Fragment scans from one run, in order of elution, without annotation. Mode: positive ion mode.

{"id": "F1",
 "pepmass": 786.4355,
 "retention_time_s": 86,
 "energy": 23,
 "data": [[434.6907,1.00],[432.6933,0.84],[552.6044,0.72],[550.6077,0.63],[610.5620,0.43],[436.6875,0.39],[490.6516,0.33],[374.7357,0.31],[256.8208,0.27],[376.7331,0.27],[316.7766,0.27],[258.8177,0.23],[608.5668,0.18],[548.6117,0.17],[554.6030,0.17],[612.5615,0.13],[372.7377,0.13],[430.6977,0.13],[198.8628,0.12],[260.8147,0.10],[314.7799,0.09],[82.9450,0.08],[668.5242,0.08],[438.6841,0.07],[318.7743,0.07],[488.6573,0.06],[254.8245,0.06],[670.5189,0.06]]}

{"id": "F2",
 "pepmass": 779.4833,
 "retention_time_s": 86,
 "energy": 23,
 "data": [[430.6960,1.00],[488.6539,0.66],[548.6119,0.51],[432.6940,0.46],[546.6131,0.45],[490.6530,0.44],[606.5704,0.34],[256.8211,0.28],[372.7385,0.28],[428.7010,0.23],[544.6196,0.20],[254.8247,0.17],[228.9653,0.16],[312.7824,0.15],[314.7792,0.14],[374.7343,0.13],[452.7985,0.13],[771.4650,0.13],[693.2041,0.13],[196.8652,0.12],[702.8613,0.12],[194.0445,0.12],[82.9450,0.12],[466.7212,0.11]]}

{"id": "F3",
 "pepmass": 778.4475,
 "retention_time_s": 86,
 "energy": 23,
 "data": [[430.6964,1.00],[546.6133,0.98],[428.6991,0.83],[488.6552,0.82],[486.6590,0.46],[604.5717,0.44],[254.8235,0.40],[544.6186,0.37],[370.7408,0.34],[372.7373,0.26],[312.7821,0.22],[662.5300,0.16],[256.8205,0.16],[196.8653,0.12],[314.7800,0.12],[602.5773,0.07],[202.0892,0.06],[228.9613,0.06],[426.6779,0.05],[228.9742,0.04],[606.7423,0.03],[637.9262,0.03],[83.1088,0.03],[376.7356,0.03],[140.9022,0.03],[273.0601,0.03]]}

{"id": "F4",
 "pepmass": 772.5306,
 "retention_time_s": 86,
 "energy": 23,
 "data": [[228.9686,1.00],[202.0891,0.88],[315.3792,0.53],[175.9580,0.48],[424.6776,0.48],[589.2128,0.48],[141.9799,0.47],[92.8747,0.46]]}

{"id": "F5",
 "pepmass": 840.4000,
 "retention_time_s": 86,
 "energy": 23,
 "data": [[782.4426,1.00],[784.4387,0.78],[780.4470,0.69],[432.6947,0.57],[548.6094,0.54],[256.8211,0.42],[490.6535,0.38],[254.8237,0.36],[434.6894,0.30],[546.6140,0.29],[774.6403,0.28],[606.5687,0.27],[488.6515,0.25],[550.6086,0.23],[664.5302,0.22],[608.5663,0.22],[138.9069,0.22],[541.5791,0.21],[778.4467,0.20],[314.7778,0.18],[114.9844,0.18],[334.3553,0.18]]}

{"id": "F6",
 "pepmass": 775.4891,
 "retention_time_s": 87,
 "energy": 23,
 "data": [[228.9593,1.00],[228.9733,0.75],[428.6998,0.74],[418.7875,0.55],[166.8671,0.54],[601.0901,0.52],[199.7765,0.45]]}

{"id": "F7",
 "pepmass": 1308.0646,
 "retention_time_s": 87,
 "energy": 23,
 "data": [[782.4407,1.00],[784.4376,0.67],[780.4438,0.63],[778.4467,0.18],[958.3133,0.16],[786.4345,0.14],[956.3156,0.12],[960.3143,0.08],[954.3193,0.04],[666.5256,0.04],[1016.2749,0.04],[664.5279,0.03],[1014.2736,0.03],[724.4850,0.02],[662.5294,0.02]]}

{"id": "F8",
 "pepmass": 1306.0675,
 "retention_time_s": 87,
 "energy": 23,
 "data": [[780.4436,1.00],[782.4404,0.91],[778.4464,0.37],[784.4378,0.30],[956.3154,0.18],[958.3135,0.12],[954.3218,0.08],[776.4492,0.06],[1016.2722,0.05],[1014.2737,0.05],[664.5284,0.04],[228.9616,0.04],[786.4395,0.04],[666.5223,0.03],[662.5315,0.03],[788.4360,0.03],[1012.2769,0.02],[202.0894,0.02]]}

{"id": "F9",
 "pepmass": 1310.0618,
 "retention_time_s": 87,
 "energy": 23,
 "data": [[784.4374,1.00],[782.4401,0.90],[786.4343,0.48],[780.4435,0.35],[960.3101,0.16],[958.3134,0.14],[778.4440,0.08],[788.4312,0.08],[956.3094,0.06],[1018.2706,0.05],[666.5242,0.05],[962.3094,0.04],[1016.2709,0.03],[724.4775,0.03],[668.5210,0.02],[228.9614,0.02],[202.0893,0.02],[664.5284,0.02],[954.3257,0.02]]}

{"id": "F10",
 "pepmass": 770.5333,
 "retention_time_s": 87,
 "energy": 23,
 "data": [[237.5633,1.00],[167.7230,0.99],[179.2538,0.97],[227.4803,0.97],[113.1668,0.95],[91.1733,0.94],[271.7530,0.90],[248.2318,0.82]]}

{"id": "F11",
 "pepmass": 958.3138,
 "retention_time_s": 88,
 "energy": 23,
 "data": [[666.5237,1.00],[548.6116,0.88],[664.5272,0.81],[550.6050,0.57],[608.5643,0.54],[606.5696,0.53],[668.5209,0.51],[546.6147,0.48],[782.4407,0.47],[490.6516,0.47],[432.6930,0.36],[430.6982,0.36],[724.4829,0.29],[434.6920,0.28],[256.8205,0.26],[784.4385,0.22],[488.6539,0.21],[552.6046,0.18],[228.9627,0.18],[604.5743,0.16],[374.7347,0.15],[726.4817,0.14],[780.4421,0.14],[662.5292,0.12],[610.5615,0.12],[722.4873,0.11],[138.9060,0.11],[254.8246,0.10]]}

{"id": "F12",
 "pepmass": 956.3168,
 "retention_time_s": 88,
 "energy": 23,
 "data": [[664.5262,1.00],[548.6104,0.80],[546.6147,0.58],[606.5684,0.55],[666.5235,0.42],[782.4388,0.41],[488.6542,0.33],[662.5280,0.33],[432.6919,0.31],[780.4451,0.31],[550.6077,0.28],[430.6971,0.26],[490.6516,0.25],[604.5743,0.23],[722.4828,0.23],[724.4834,0.21],[608.5670,0.15],[428.7002,0.13],[492.6512,0.10],[202.0893,0.10],[256.8214,0.10],[486.6604,0.09],[254.8244,0.09],[372.7388,0.09],[228.9613,0.09],[196.8651,0.07],[374.7371,0.07],[602.5678,0.06]]}

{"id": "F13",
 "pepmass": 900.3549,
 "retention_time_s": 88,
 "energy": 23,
 "data": [[550.6084,1.00],[548.6107,0.80],[608.5662,0.76],[490.6543,0.61],[666.5253,0.61],[228.9650,0.58],[432.6945,0.55],[782.4401,0.54],[256.8204,0.47],[784.4388,0.47],[430.6966,0.45],[546.6140,0.43],[552.6036,0.42],[780.4468,0.36],[198.8625,0.36],[606.5699,0.35],[555.8835,0.31],[668.5226,0.31],[664.5248,0.30],[245.3095,0.28],[786.4365,0.28],[596.9333,0.28],[641.3037,0.27],[733.7982,0.25],[600.0347,0.24],[287.1747,0.22]]}

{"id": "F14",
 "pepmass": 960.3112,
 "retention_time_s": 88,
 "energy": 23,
 "data": [[666.5236,1.00],[668.5222,0.88],[550.6078,0.88],[548.6105,0.63],[608.5644,0.53],[552.6046,0.44],[490.6537,0.40],[610.5620,0.31],[432.6943,0.30],[664.5278,0.29],[784.4391,0.28],[606.5698,0.28],[430.6970,0.25],[726.4820,0.24],[786.4388,0.24],[434.6899,0.22],[724.4818,0.19],[782.4438,0.18],[202.0893,0.17],[670.5173,0.17],[228.9625,0.15],[488.6549,0.12],[256.8210,0.12],[528.0812,0.09],[298.3735,0.09],[297.8332,0.09],[641.6744,0.08],[827.5650,0.08]]}

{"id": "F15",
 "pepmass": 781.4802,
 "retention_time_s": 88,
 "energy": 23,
 "data": [[430.6968,1.00],[432.6944,0.85],[490.6516,0.75],[548.6100,0.72],[488.6549,0.40],[550.6092,0.38],[256.8211,0.36],[492.6504,0.32],[372.7380,0.28],[374.7344,0.19],[254.8251,0.18],[608.5678,0.18],[196.8653,0.16],[546.6147,0.16],[198.8623,0.15],[606.5704,0.15],[82.9448,0.15],[314.7796,0.15],[410.0111,0.12],[298.9109,0.12],[316.7767,0.11],[625.1617,0.11],[306.9440,0.10],[113.0246,0.09]]}

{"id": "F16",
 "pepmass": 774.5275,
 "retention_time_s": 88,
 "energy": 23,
 "data": [[228.9685,1.00],[540.5952,0.93],[305.1248,0.86],[156.0196,0.77],[259.9132,0.74],[156.0749,0.70],[96.0502,0.64]]}

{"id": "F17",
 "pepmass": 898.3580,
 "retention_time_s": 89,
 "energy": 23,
 "data": [[548.6102,1.00],[432.6940,0.72],[780.4426,0.62],[430.6962,0.62],[546.6129,0.61],[606.5700,0.58],[228.9706,0.56],[550.6082,0.49],[490.6522,0.48],[488.6554,0.44],[202.0892,0.37],[782.4376,0.33],[778.4431,0.32],[664.5273,0.30],[604.5724,0.29],[666.5255,0.28],[784.4373,0.28],[662.5319,0.24],[624.4044,0.22],[254.8236,0.21],[112.9634,0.20],[458.9346,0.19],[96.9820,0.17],[155.9848,0.16]]}

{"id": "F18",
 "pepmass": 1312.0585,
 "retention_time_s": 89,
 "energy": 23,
 "data": [[784.4376,1.00],[786.4348,0.78],[782.4410,0.59],[788.4324,0.26],[780.4440,0.19],[960.3110,0.15],[962.3112,0.11],[958.3143,0.06],[666.5278,0.05],[1018.2692,0.05],[956.3200,0.05],[668.5240,0.05],[964.3051,0.04],[778.4493,0.04],[1020.2681,0.04],[228.9636,0.03],[664.5330,0.03],[726.4762,0.03],[790.4324,0.03],[670.5170,0.02]]}

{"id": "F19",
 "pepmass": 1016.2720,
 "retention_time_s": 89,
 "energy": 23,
 "data": [[666.5247,1.00],[664.5273,0.89],[548.6103,0.86],[782.4391,0.70],[606.5667,0.61],[550.6053,0.48],[668.5210,0.45],[784.4377,0.37],[780.4457,0.36],[546.6139,0.36],[432.6941,0.36],[608.5664,0.26],[430.6983,0.25],[724.4815,0.24],[490.6536,0.20],[492.6516,0.19],[726.4834,0.18],[552.6024,0.17],[488.6544,0.16],[138.9066,0.16],[434.6912,0.14],[604.5674,0.11],[256.8216,0.11],[959.9120,0.11],[959.3168,0.10],[254.8237,0.10],[167.1358,0.09],[491.5248,0.09]]}

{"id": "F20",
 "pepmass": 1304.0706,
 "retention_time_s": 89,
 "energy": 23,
 "data": [[780.4440,1.00],[778.4468,0.75],[782.4417,0.54],[954.3204,0.16],[956.3176,0.14],[784.4379,0.13],[776.4508,0.11],[786.4338,0.11],[952.3213,0.06],[664.5279,0.05],[788.4327,0.05],[1012.2804,0.04],[1014.2713,0.04],[662.5310,0.03],[958.3104,0.03],[962.3066,0.03],[960.3179,0.02],[902.3562,0.02],[744.7004,0.02]]}

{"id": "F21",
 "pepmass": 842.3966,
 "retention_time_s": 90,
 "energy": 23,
 "data": [[784.4368,1.00],[432.6945,0.97],[550.6072,0.73],[782.4376,0.65],[256.8216,0.54],[608.5674,0.51],[786.4317,0.50],[228.9697,0.45],[490.6514,0.43],[434.6917,0.43],[548.6115,0.41],[372.7373,0.40],[493.9893,0.38],[284.1541,0.36],[746.1970,0.34],[90.1087,0.33],[761.5669,0.33],[239.1864,0.29]]}

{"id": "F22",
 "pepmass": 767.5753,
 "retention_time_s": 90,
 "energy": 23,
 "data": [[635.0804,1.00],[203.9458,0.83],[661.0243,0.81],[148.0021,0.78],[341.9518,0.76],[638.4970,0.76],[94.0503,0.72],[367.7757,0.69]]}

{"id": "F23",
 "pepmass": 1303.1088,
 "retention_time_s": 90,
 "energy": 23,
 "data": [[780.4440,1.00],[782.4402,0.89],[778.4465,0.43],[784.4364,0.42],[956.3132,0.22],[958.3148,0.18],[786.4372,0.15],[954.3238,0.13],[780.3592,0.07],[960.3098,0.06],[788.4291,0.06],[228.9716,0.06],[1012.2726,0.06],[776.4465,0.05],[666.5220,0.05],[784.5185,0.04],[198.8618,0.04],[137.9861,0.04],[812.2806,0.04],[228.9597,0.04],[1042.7727,0.04],[468.5277,0.04],[711.2532,0.04],[359.2469,0.03],[252.9255,0.03],[397.8610,0.03],[148.9415,0.03]]}

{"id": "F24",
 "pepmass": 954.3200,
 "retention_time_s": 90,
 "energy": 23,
 "data": [[662.5303,1.00],[546.6139,0.95],[664.5264,0.80],[548.6091,0.70],[604.5731,0.65],[488.6540,0.64],[780.4448,0.61],[430.6965,0.55],[606.5703,0.38],[544.6169,0.35],[490.6536,0.26],[722.4866,0.24],[432.6924,0.20],[778.4496,0.20],[256.8204,0.18],[228.9632,0.18],[660.5317,0.17],[372.7380,0.13],[543.9559,0.12],[428.6983,0.11],[138.9064,0.11],[602.5602,0.11],[339.2339,0.10],[167.9022,0.10],[202.9196,0.10],[254.8439,0.10]]}

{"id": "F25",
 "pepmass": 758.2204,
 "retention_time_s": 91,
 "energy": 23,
 "data": [[299.0616,1.00],[429.0888,0.69],[355.0701,0.58],[503.1074,0.56],[281.0511,0.45],[415.0369,0.39],[359.0281,0.31],[221.0844,0.25],[239.0952,0.15],[341.0185,0.15],[225.0432,0.12],[149.0450,0.11],[202.0893,0.10],[228.9663,0.09],[475.0030,0.07],[295.1038,0.07],[430.4118,0.06],[167.0558,0.05],[398.6566,0.05],[582.7174,0.05],[115.0718,0.05],[432.0529,0.05],[297.1617,0.05],[414.8162,0.04],[128.9869,0.04]]}

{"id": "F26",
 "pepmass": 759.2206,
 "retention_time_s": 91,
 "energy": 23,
 "data": [[299.0616,1.00],[504.1093,0.58],[300.0628,0.55],[430.0886,0.53],[281.0498,0.51],[429.0888,0.46],[356.0703,0.43],[415.0371,0.42],[359.0294,0.35],[355.0701,0.33],[416.0387,0.29],[239.0949,0.23],[503.1083,0.23],[282.0521,0.21],[221.0845,0.20],[228.9648,0.19],[149.0449,0.18],[167.0555,0.17],[341.0182,0.16],[360.0294,0.15],[624.4068,0.14],[489.4720,0.12],[519.5865,0.12],[161.1534,0.11],[252.7414,0.11],[502.4633,0.11],[381.6511,0.11],[407.2822,0.11]]}

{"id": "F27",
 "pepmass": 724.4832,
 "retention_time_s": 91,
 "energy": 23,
 "data": [[256.8206,1.00],[374.7346,0.68],[372.7367,0.68],[432.6943,0.60],[490.6521,0.57],[254.8236,0.56],[258.8175,0.49],[430.6955,0.43],[314.7798,0.31],[488.6555,0.28],[434.6901,0.25],[202.0892,0.22],[198.8628,0.20],[376.7332,0.19],[228.9680,0.19],[466.8611,0.13],[370.7401,0.13],[441.9765,0.13],[550.6089,0.11],[158.9500,0.11],[520.7457,0.11],[121.9506,0.10],[171.9216,0.10],[195.0722,0.10],[483.9066,0.10],[653.9119,0.10]]}

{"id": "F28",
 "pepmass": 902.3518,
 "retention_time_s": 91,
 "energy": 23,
 "data": [[550.6095,1.00],[434.6924,0.83],[490.6516,0.79],[552.6052,0.70],[608.5658,0.62],[784.4362,0.59],[492.6522,0.59],[610.5629,0.48],[788.4407,0.47],[513.7418,0.45],[786.4372,0.45],[666.5255,0.45],[432.6939,0.45],[782.4437,0.44],[697.7143,0.42],[171.8625,0.40],[171.8717,0.40],[125.0275,0.39],[165.9408,0.37],[401.4571,0.37],[357.2203,0.35],[268.0400,0.35],[156.8348,0.34]]}

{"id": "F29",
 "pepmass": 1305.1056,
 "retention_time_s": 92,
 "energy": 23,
 "data": [[782.4398,1.00],[780.4435,0.77],[784.4382,0.64],[778.4451,0.24],[786.4348,0.18],[958.3104,0.18],[960.3117,0.14],[956.3165,0.12],[202.0894,0.07],[788.4315,0.06],[954.3175,0.06],[1016.2767,0.06],[1014.2700,0.04],[776.4412,0.04],[1260.1606,0.04],[498.1936,0.04],[506.6599,0.04],[868.7985,0.04],[161.9265,0.04],[446.1841,0.04],[165.8921,0.03],[987.3198,0.03],[800.4189,0.03],[143.0259,0.03],[437.6507,0.03],[325.2453,0.03],[146.9063,0.03]]}

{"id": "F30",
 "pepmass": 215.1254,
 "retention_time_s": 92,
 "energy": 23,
 "data": [[215.1253,1.00],[215.0902,0.03],[215.0722,0.02]]}

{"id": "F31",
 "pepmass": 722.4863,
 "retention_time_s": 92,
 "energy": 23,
 "data": [[254.8236,1.00],[372.7379,0.86],[256.8208,0.85],[430.6970,0.70],[370.7414,0.45],[374.7350,0.41],[488.6550,0.32],[490.6530,0.31],[80.9479,0.31],[432.6934,0.28],[228.9719,0.24],[258.8177,0.14],[196.8655,0.13],[548.0779,0.12],[198.8618,0.12],[335.8536,0.11],[106.8720,0.10],[639.6919,0.10],[295.7163,0.10],[90.0321,0.09]]}

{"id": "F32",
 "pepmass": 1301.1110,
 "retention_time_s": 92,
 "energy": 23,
 "data": [[780.4427,1.00],[778.4468,0.79],[782.4402,0.78],[784.4373,0.37],[954.3181,0.22],[786.4337,0.16],[776.4486,0.15],[956.3204,0.15],[788.4323,0.12],[952.3198,0.09],[958.3120,0.08],[374.9970,0.05],[172.0359,0.05],[664.5261,0.05],[154.8818,0.05],[224.0600,0.05]]}

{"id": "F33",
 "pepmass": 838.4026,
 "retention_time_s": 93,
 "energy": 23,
 "data": [[780.4482,1.00],[256.8208,0.93],[548.6143,0.86],[782.4442,0.83],[488.6544,0.73],[778.4490,0.72],[432.6951,0.63],[546.6141,0.62],[254.8239,0.55],[606.5677,0.51],[430.6988,0.50],[209.9793,0.45],[490.3598,0.45],[392.9111,0.42],[230.0289,0.41],[252.1715,0.40],[309.7891,0.40],[532.1789,0.39],[283.0310,0.39]]}

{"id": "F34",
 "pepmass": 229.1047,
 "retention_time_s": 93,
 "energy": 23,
 "data": [[229.1046,1.00],[157.0837,0.01],[97.0177,0.01],[158.8108,0.01]]}

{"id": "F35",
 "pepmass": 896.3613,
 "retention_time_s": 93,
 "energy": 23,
 "data": [[546.6172,1.00],[430.6968,0.90],[488.6547,0.70],[604.5745,0.64],[548.6121,0.64],[780.4523,0.58],[778.4455,0.54],[228.9711,0.52],[490.6572,0.45],[544.6134,0.37],[624.4210,0.36],[228.9582,0.36],[256.8205,0.36],[226.8688,0.35],[757.3884,0.34],[486.6584,0.34],[758.5049,0.33],[211.8954,0.33],[867.3912,0.32],[574.5936,0.32],[140.1663,0.31],[571.0398,0.30],[198.8621,0.30]]}

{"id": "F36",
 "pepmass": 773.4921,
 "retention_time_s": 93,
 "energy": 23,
 "data": [[124.9968,1.00],[177.8671,0.94],[275.2045,0.81],[585.5813,0.81],[162.0567,0.79],[254.9757,0.75]]}

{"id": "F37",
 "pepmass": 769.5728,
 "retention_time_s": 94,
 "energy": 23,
 "data": [[228.9610,1.00],[228.9747,0.89],[266.7729,0.80],[330.8035,0.79],[86.9886,0.78],[167.1512,0.77],[111.1266,0.75],[264.3121,0.74],[638.2141,0.70],[90.0381,0.70],[295.8141,0.66]]}

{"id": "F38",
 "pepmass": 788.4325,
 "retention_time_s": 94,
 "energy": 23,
 "data": [[434.6903,1.00],[552.6042,0.87],[436.6872,0.70],[554.6015,0.57],[432.6940,0.50],[376.7337,0.42],[550.6073,0.36],[430.6973,0.32],[258.8184,0.31],[610.5644,0.30],[488.6546,0.27],[374.7352,0.24],[612.5618,0.22],[256.8209,0.21],[438.6859,0.19],[318.7720,0.16],[670.5150,0.14],[428.7011,0.14],[260.8156,0.13],[733.7498,0.12],[546.6124,0.12],[536.2959,0.11],[193.7699,0.11],[226.9061,0.11]]}

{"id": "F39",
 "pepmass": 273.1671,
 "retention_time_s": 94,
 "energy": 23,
 "data": [[273.1667,1.00],[273.1294,0.03]]}

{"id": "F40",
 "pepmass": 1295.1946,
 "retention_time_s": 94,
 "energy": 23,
 "data": [[784.4376,1.00],[782.4412,0.80],[780.4425,0.60],[786.4335,0.52],[778.4486,0.29],[776.4496,0.21],[958.3218,0.20],[960.3142,0.17],[977.3452,0.12],[382.7131,0.12],[1008.4083,0.12],[593.5395,0.12],[840.4150,0.11],[1010.2391,0.11],[743.4319,0.10],[799.3187,0.10],[140.9426,0.10],[477.2070,0.10],[663.2253,0.10],[584.3155,0.09],[170.9571,0.09],[180.0600,0.09]]}

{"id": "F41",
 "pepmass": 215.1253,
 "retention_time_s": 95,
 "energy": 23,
 "data": [[215.1252,1.00],[80.9478,0.60],[76.8945,0.36],[60.9464,0.35],[143.0892,0.28]]}

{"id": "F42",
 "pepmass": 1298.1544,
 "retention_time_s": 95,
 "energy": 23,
 "data": [[782.4406,1.00],[780.4434,0.77],[784.4380,0.77],[956.3154,0.59],[958.3151,0.47],[778.4468,0.37],[1016.2735,0.36],[960.3109,0.27],[954.3169,0.24],[786.4368,0.18],[776.4562,0.15],[1280.2931,0.13],[515.7772,0.13],[1071.7021,0.13],[627.7194,0.12],[544.9325,0.12],[239.8290,0.12],[372.8365,0.12],[539.5515,0.11]]}

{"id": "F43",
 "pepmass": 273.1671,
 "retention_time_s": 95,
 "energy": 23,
 "data": [[273.1668,1.00],[228.9627,0.38],[123.9469,0.28],[161.1822,0.26],[201.8722,0.26],[99.0695,0.25],[269.3386,0.23]]}

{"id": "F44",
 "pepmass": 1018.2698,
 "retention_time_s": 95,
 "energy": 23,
 "data": [[666.5225,1.00],[668.5238,0.92],[784.4391,0.92],[550.6072,0.81],[548.6105,0.66],[228.9682,0.62],[432.6949,0.62],[664.5262,0.56],[608.5673,0.42],[606.5688,0.33],[786.4363,0.30],[552.6055,0.27],[724.4753,0.26],[430.6983,0.24],[490.6526,0.24],[434.6894,0.24],[546.6128,0.23],[670.5201,0.22],[528.7484,0.21],[464.4538,0.21],[183.0239,0.20],[782.4415,0.20],[199.0152,0.19],[331.0259,0.19],[257.8618,0.18]]}

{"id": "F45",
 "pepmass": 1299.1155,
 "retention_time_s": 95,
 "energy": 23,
 "data": [[782.4397,1.00],[784.4385,0.98],[778.4465,0.86],[780.4450,0.78],[776.4481,0.62],[786.4356,0.51],[958.3120,0.31],[228.9656,0.30],[960.3131,0.17],[807.4526,0.14],[232.0679,0.13],[804.0385,0.12],[348.1761,0.12],[206.8949,0.11],[1231.9854,0.11],[249.8575,0.10],[480.3403,0.10]]}

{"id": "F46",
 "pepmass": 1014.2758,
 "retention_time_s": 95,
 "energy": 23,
 "data": [[664.5266,1.00],[548.6101,0.79],[780.4457,0.74],[546.6133,0.54],[666.5225,0.52],[662.5323,0.49],[782.4406,0.42],[606.5707,0.36],[430.6966,0.30],[202.0892,0.21],[604.5731,0.20],[724.4827,0.19],[722.4834,0.18],[550.6061,0.17],[488.6574,0.17],[490.6527,0.17],[608.5667,0.16],[778.4452,0.15],[432.6935,0.15],[174.2057,0.13],[486.6558,0.12],[567.0433,0.12],[140.8794,0.12],[256.8214,0.12],[631.5402,0.11],[544.6157,0.11]]}

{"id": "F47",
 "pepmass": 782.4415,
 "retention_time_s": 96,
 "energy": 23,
 "data": [[432.6934,1.00],[490.6519,0.89],[430.6963,0.83],[548.6104,0.78],[550.6074,0.53],[488.6550,0.47],[608.5660,0.31],[606.5691,0.29],[434.6899,0.28],[256.8210,0.28],[374.7350,0.26],[546.6125,0.25],[372.7377,0.25],[314.7790,0.22],[254.8241,0.19],[428.6995,0.16],[316.7770,0.14],[258.8181,0.13],[666.5242,0.11],[198.8626,0.09],[370.7419,0.09],[312.7832,0.08],[196.8658,0.08],[486.6579,0.06],[376.7322,0.06],[228.9672,0.05],[664.5292,0.05],[82.9450,0.05]]}

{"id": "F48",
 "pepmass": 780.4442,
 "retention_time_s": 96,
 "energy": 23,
 "data": [[430.6962,1.00],[488.6547,0.68],[548.6102,0.57],[546.6138,0.48],[490.6520,0.46],[432.6934,0.44],[428.6992,0.36],[372.7379,0.27],[606.5694,0.27],[256.8206,0.21],[254.8235,0.19],[604.5721,0.18],[314.7791,0.18],[370.7400,0.15],[486.6586,0.14],[312.7821,0.13],[664.5291,0.12],[374.7346,0.10],[198.8627,0.08],[196.8656,0.07],[544.6158,0.07],[316.7776,0.05],[662.5308,0.05],[258.8185,0.04],[228.9648,0.04],[202.0892,0.04],[490.6967,0.03],[354.3802,0.02]]}

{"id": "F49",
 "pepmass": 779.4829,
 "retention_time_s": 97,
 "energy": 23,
 "data": [[430.6970,1.00],[548.6118,0.66],[488.6555,0.56],[546.6139,0.50],[490.6524,0.33],[432.6939,0.28],[606.5706,0.26],[372.7383,0.23],[254.8240,0.23],[256.8221,0.20],[228.9612,0.19],[228.9730,0.19],[131.8712,0.18],[428.7012,0.18],[588.2455,0.17],[486.6589,0.17],[284.7940,0.15],[94.1105,0.15]]}

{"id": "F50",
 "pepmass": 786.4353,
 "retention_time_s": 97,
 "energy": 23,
 "data": [[434.6904,1.00],[432.6942,0.72],[550.6072,0.59],[552.6041,0.54],[490.6537,0.34],[436.6869,0.33],[610.5618,0.29],[376.7328,0.27],[256.8214,0.26],[548.6107,0.25],[258.8177,0.24],[374.7348,0.24],[316.7769,0.20],[430.6963,0.18],[314.7800,0.15],[608.5663,0.14],[82.9450,0.13],[318.7736,0.12],[260.8157,0.12],[554.6021,0.11],[228.9650,0.10],[372.7390,0.09],[670.5228,0.08],[136.0580,0.06],[392.4073,0.06],[668.5198,0.06],[243.1322,0.05],[759.3574,0.05]]}

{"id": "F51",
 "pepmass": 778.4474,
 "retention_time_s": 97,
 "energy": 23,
 "data": [[430.6963,1.00],[428.6997,0.88],[546.6135,0.80],[488.6551,0.77],[486.6575,0.58],[604.5724,0.40],[544.6182,0.38],[254.8235,0.33],[372.7375,0.28],[370.7403,0.27],[312.7831,0.18],[662.5284,0.16],[602.5741,0.13],[314.7816,0.11],[256.8212,0.11],[428.7344,0.07],[228.9586,0.05],[228.9707,0.05],[527.3489,0.04],[238.9248,0.04],[542.5891,0.04],[313.9916,0.04],[428.8645,0.04]]}

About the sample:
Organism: Homo sapiens
Instrument: Thermo Orbitrap Exploris 240
Preparation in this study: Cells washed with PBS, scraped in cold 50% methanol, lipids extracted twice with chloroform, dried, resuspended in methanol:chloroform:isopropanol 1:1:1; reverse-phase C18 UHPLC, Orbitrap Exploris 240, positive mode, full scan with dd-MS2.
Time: 48 hours post infection
Treatment: HCMV infection (TB40/E-GFP)
Strain: HFF-hTERT fibroblasts
Material: cultured fibroblast cells
Project: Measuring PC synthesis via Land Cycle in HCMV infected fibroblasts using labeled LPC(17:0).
